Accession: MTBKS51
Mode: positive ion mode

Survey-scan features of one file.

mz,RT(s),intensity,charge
562.532,947,3.9e2,1
551.535,947,2.4e2,-
561.518,947,1.8e2,-
560.517,948,3.0e2,-
395.225,948,2.9e2,-
549.519,948,2.2e2,-
622.627,948,1.9e2,1
544.485,948,1.9e2,-
507.468,948,1.8e2,-
556.472,948,1.7e2,-
588.548,948,2.6e2,-
523.500,948,2.3e2,-
579.564,948,2.0e2,-
632.610,948,1.9e2,-
537.516,949,2.5e2,-
565.549,950,2.4e2,-
440.363,950,2.0e2,-
540.548,950,2.9e2,-
602.565,951,2.2e2,-
550.534,951,4.5e2,-
554.561,951,2.9e2,-
570.478,951,2.5e2,-
534.504,952,3.8e2,-
531.427,952,3.3e2,-
512.519,952,2.2e2,-
553.549,952,1.9e2,-
533.482,952,1.8e2,-
567.567,952,1.8e2,-
598.540,952,1.8e2,-
535.499,953,2.2e2,-
579.559,953,2.0e2,-
547.496,953,1.8e2,-
539.536,953,2.0e2,-
636.635,953,1.8e2,1
586.528,954,2.4e2,-
564.549,955,4.3e2,-
552.548,955,4.1e2,-
577.550,955,2.2e2,-
634.625,955,2.1e2,-
630.590,955,1.8e2,-
618.594,955,2.3e2,-
577.543,955,2.2e2,-
576.548,956,3.7e2,-
498.501,956,2.1e2,-
612.553,956,1.9e2,-
482.462,957,2.8e2,-
572.489,957,2.9e2,-
600.540,957,2.2e2,-
284.301,958,3.0e2,1
590.565,958,3.6e2,-
622.622,958,2.2e2,1
511.500,958,1.8e2,-
526.440,958,1.8e2,-
602.566,959,2.5e2,-
566.565,960,3.6e2,-
568.577,960,2.7e2,-
589.544,960,1.8e2,-
440.368,961,2.4e2,-
532.484,961,2.3e2,-
579.563,961,2.2e2,-
648.638,961,1.9e2,1
593.577,961,1.8e2,-
310.312,962,9.5e2,-
311.320,962,2.8e2,1
586.519,962,2.3e2,-
440.373,963,2.4e2,-
616.577,963,2.2e2,1
591.565,964,1.9e2,-
563.530,965,2.4e2,-
634.621,965,2.1e2,-
567.562,966,2.1e2,-
558.499,966,1.8e2,-
618.589,966,2.3e2,-
608.607,966,2.3e2,-
498.503,967,1.9e2,1
685.527,967,1.9e2,1
561.511,967,1.8e2,-
574.533,968,2.4e2,-
551.531,969,2.0e2,-
605.579,970,1.7e2,-
582.586,970,2.0e2,-
608.610,971,2.3e2,-
336.330,971,3.2e2,1
628.561,971,1.7e2,-
532.480,972,2.3e2,-
525.508,973,1.9e2,-
622.620,973,2.1e2,-
510.498,974,2.7e2,-
581.577,974,1.8e2,-
618.593,974,2.6e2,-
591.562,974,1.9e2,-
628.196,976,3.6e2,-
592.580,976,3.4e2,1
629.198,976,2.5e2,-
634.620,976,2.1e2,-
630.197,976,1.9e2,1
521.482,976,1.8e2,-
549.510,976,2.0e2,-
573.477,976,1.9e2,-
482.445,977,3.0e2,-
484.390,978,2.5e2,-
574.526,978,2.5e2,-
570.474,978,2.4e2,-
602.563,978,2.4e2,-
607.292,979,3.7e2,-
510.502,981,2.6e2,-
551.525,981,2.0e2,-
577.545,982,2.1e2,-
526.432,982,2.0e2,-
593.570,982,1.7e2,-
572.480,982,2.5e2,-
582.592,982,2.2e2,-
468.424,982,2.1e2,-
876.659,982,1.9e2,1
440.368,984,2.8e2,-
832.632,984,2.7e2,1
570.477,985,2.2e2,-
551.532,985,1.8e2,-
523.497,985,1.8e2,-
788.608,986,3.7e2,1
634.615,986,2.0e2,-
630.584,986,1.9e2,-
496.485,986,1.9e2,-
793.563,986,1.8e2,1
628.566,987,1.8e2,-
468.421,987,2.1e2,-
744.585,988,4.7e2,1
749.543,988,1.8e2,1
600.521,989,2.1e2,-
701.562,989,2.5e2,-
632.607,989,2.2e2,-
549.513,989,2.0e2,-
634.623,989,1.9e2,-
700.560,990,6.0e2,1
568.574,990,2.3e2,-
658.519,991,1.9e2,-
702.548,991,1.8e2,-
656.537,991,5.5e2,1
593.576,991,1.8e2,-
586.509,992,2.2e2,-
615.523,992,1.9e2,-
101.073,992,4.6e2,-
614.525,992,2.9e2,-
610.185,993,1.4e3,1
570.476,993,2.4e2,-
489.390,993,1.8e2,-
612.512,994,5.1e2,1
568.484,995,4.3e2,1
494.460,996,2.4e2,-
563.516,996,1.9e2,-
532.481,996,1.8e2,-
538.518,998,3.1e2,-
480.439,999,2.8e2,-
482.436,999,2.5e2,-
485.390,999,2.2e2,-
391.283,1000,2.1e3,-
392.293,1000,8.0e2,-
413.272,1000,6.0e2,1
149.027,1000,5.9e2,1
279.164,1000,3.4e2,1
167.039,1000,2.1e2,-
630.594,1001,2.0e2,-
371.318,1001,3.4e2,1
393.309,1001,2.9e2,-
572.478,1001,2.5e2,-
622.624,1001,2.0e2,-
556.460,1002,1.8e2,-
549.514,1002,1.8e2,-
648.637,1002,1.9e2,-
632.604,1003,2.2e2,-
593.569,1003,1.7e2,-
620.608,1003,2.4e2,-
468.420,1004,2.1e2,-
549.509,1004,2.0e2,-
480.444,1005,1.9e2,-
510.496,1006,2.2e2,-
600.518,1007,2.3e2,-
574.527,1007,2.3e2,-
644.606,1007,1.9e2,-
529.432,1008,1.8e2,-
614.524,1008,2.8e2,-
565.537,1008,2.1e2,-
582.597,1008,2.0e2,-
579.563,1008,1.9e2,-
591.558,1008,1.7e2,-
658.518,1009,1.9e2,-
618.588,1010,2.3e2,-
546.495,1010,2.1e2,-
650.648,1010,1.9e2,-
391.294,1010,3.6e2,-
536.168,1011,1.4e3,1
572.483,1011,2.8e2,-
551.527,1011,1.9e2,-
548.519,1012,2.6e2,-
646.621,1012,1.9e2,-
396.341,1012,1.8e2,-
496.481,1013,2.3e2,1
600.537,1013,2.0e2,-
636.639,1013,1.9e2,1
603.551,1013,1.8e2,-
482.437,1014,2.7e2,-
648.632,1014,2.0e2,-
592.583,1015,2.8e2,-
758.224,1015,1.8e2,1
563.488,1016,4.5e2,-
596.608,1016,2.3e2,1
764.531,1017,5.6e2,1
769.488,1017,2.8e2,1
585.472,1017,2.4e2,-
579.552,1017,2.0e2,-
702.215,1019,2.1e2,1
640.574,1020,1.8e2,-
670.592,1020,1.7e2,-
339.344,1020,1.7e3,-
675.676,1020,1.5e3,1
338.789,1020,7.8e2,-
338.876,1020,6.5e2,-
228.201,1020,3.4e2,-
321.320,1020,2.6e2,-
338.632,1020,2.2e2,-
593.569,1020,1.9e2,-
612.534,1020,1.9e2,-
340.362,1021,2.6e2,-
603.541,1021,2.0e2,-
684.588,1021,1.9e2,-
505.436,1021,1.9e2,-
454.411,1022,3.6e2,-
656.569,1022,2.4e2,-
551.517,1022,2.1e2,-
563.505,1023,2.9e2,-
573.481,1023,2.4e2,-
607.593,1023,2.1e2,-
526.433,1023,2.0e2,-
591.558,1023,1.9e2,-
601.517,1023,1.9e2,-
557.467,1023,1.8e2,-
580.578,1023,3.5e2,1
570.475,1023,2.5e2,-
616.574,1023,2.3e2,-
542.454,1023,2.1e2,-
521.481,1023,1.9e2,-
493.445,1023,1.8e2,-
547.490,1023,1.8e2,-
481.342,1023,1.8e2,-
632.605,1024,2.9e2,1
574.529,1024,2.7e2,-
630.593,1024,2.2e2,-
606.592,1024,3.8e2,-
592.577,1024,3.7e2,1
566.561,1024,3.6e2,1
614.524,1024,3.4e2,-
670.595,1024,2.0e2,-
575.525,1024,1.8e2,-
604.577,1025,3.3e2,-
524.513,1025,3.2e2,1
548.520,1025,3.1e2,-
573.491,1025,2.2e2,-
684.596,1025,2.1e2,-
531.457,1025,2.0e2,-
528.425,1025,2.9e2,-
568.579,1025,2.5e2,-
496.479,1025,2.5e2,-
596.605,1025,2.4e2,-
648.637,1025,2.4e2,-
605.571,1025,2.1e2,-
644.608,1025,2.1e2,-
571.478,1025,2.0e2,-
590.562,1026,3.4e2,-
440.367,1026,3.1e2,-
494.467,1026,2.6e2,-
526.437,1026,2.0e2,-
530.469,1026,1.8e2,-
684.606,1026,1.8e2,-
536.516,1026,3.6e2,-
648.630,1026,2.6e2,-
616.572,1026,2.4e2,-
630.587,1026,2.4e2,-
577.543,1026,2.3e2,-
674.647,1026,1.9e2,-
547.496,1026,1.8e2,-
512.518,1026,1.8e2,-
510.500,1027,2.5e2,-
507.462,1027,2.2e2,-
628.568,1027,2.1e2,-
610.623,1027,2.1e2,-
396.342,1027,2.0e2,-
410.360,1027,1.8e2,-
602.559,1027,2.8e2,-
600.523,1027,2.6e2,-
636.632,1027,2.4e2,-
538.529,1028,3.4e2,1
572.480,1028,3.1e2,-
482.437,1028,3.0e2,-
588.544,1028,2.8e2,-
646.619,1028,2.7e2,-
549.509,1028,2.4e2,-
529.435,1028,2.4e2,-
700.601,1028,2.2e2,-
558.496,1028,2.0e2,-
466.434,1028,1.9e2,-
445.329,1028,1.8e2,-
586.512,1028,2.4e2,-
535.498,1028,2.2e2,-
698.609,1028,1.8e2,-
517.446,1028,1.8e2,-
596.612,1029,2.4e2,-
573.485,1029,2.3e2,-
698.615,1029,1.9e2,-
594.592,1029,3.9e2,1
642.576,1029,2.0e2,-
561.511,1029,1.9e2,-
678.664,1029,1.9e2,-
440.370,1030,3.1e2,-
570.478,1030,2.7e2,-
526.533,1030,2.2e2,-
503.425,1030,1.8e2,-
620.607,1030,3.4e2,-
750.527,1030,3.3e2,1
600.537,1030,2.1e2,-
480.445,1030,2.1e2,-
452.418,1030,1.9e2,-
764.538,1031,5.2e2,1
763.518,1031,5.0e2,-
578.563,1031,4.0e2,-
663.462,1031,3.1e2,-
765.552,1031,2.5e2,-
694.502,1031,2.0e2,-
603.551,1031,2.0e2,-
708.519,1031,1.9e2,-
565.546,1032,2.2e2,-
634.618,1033,3.1e2,1
582.591,1033,2.5e2,-
593.574,1033,2.0e2,-
424.376,1033,1.9e2,-
452.414,1033,1.9e2,-
616.578,1033,2.2e2,-
591.558,1033,2.0e2,-
621.603,1033,1.9e2,-
618.590,1034,3.5e2,-
484.390,1034,3.4e2,-
468.420,1034,2.5e2,-
419.330,1034,2.3e2,-
577.536,1034,2.2e2,-
526.429,1034,2.0e2,-
670.591,1034,1.9e2,-
608.605,1034,3.6e2,-
556.468,1034,2.3e2,-
630.594,1034,2.1e2,-
504.451,1034,2.0e2,-
619.582,1034,1.8e2,-
628.567,1035,2.3e2,-
438.396,1035,2.0e2,-
531.448,1035,1.9e2,-
553.541,1035,1.9e2,-
546.499,1035,2.5e2,-
568.580,1035,2.3e2,-
563.521,1035,2.2e2,-
644.602,1036,2.1e2,-
612.542,1036,2.0e2,-
579.563,1036,2.0e2,-
572.482,1036,3.1e2,-
684.206,1037,6.3e2,1
564.545,1037,3.9e2,-
650.648,1037,2.3e2,-
526.437,1037,1.9e2,-
505.445,1037,1.8e2,-
550.531,1038,3.7e2,-
596.614,1038,2.1e2,1
553.548,1039,1.8e2,-
573.483,1039,2.2e2,-
605.575,1040,2.0e2,-
593.576,1040,2.0e2,-
582.586,1041,2.4e2,-
542.447,1041,2.0e2,-
520.483,1041,2.8e2,-
635.611,1041,1.9e2,-
700.614,1042,2.3e2,-
664.664,1042,1.9e2,-
492.452,1042,2.3e2,-
686.606,1042,2.1e2,-
860.668,1042,1.8e2,1
586.509,1043,2.3e2,-
650.650,1043,2.4e2,-
526.533,1043,2.0e2,-
816.642,1044,2.5e2,1
612.535,1044,1.7e2,-
580.574,1044,3.4e2,-
468.425,1044,2.4e2,-
518.468,1044,2.1e2,-
626.567,1044,1.9e2,-
621.603,1044,1.8e2,-
523.498,1045,2.1e2,-
674.639,1045,1.8e2,-
772.613,1045,3.0e2,1
507.461,1045,2.0e2,-
659.574,1045,1.8e2,-
586.526,1046,2.1e2,-
517.439,1046,1.8e2,-
505.447,1046,1.8e2,-
728.594,1046,3.2e2,1
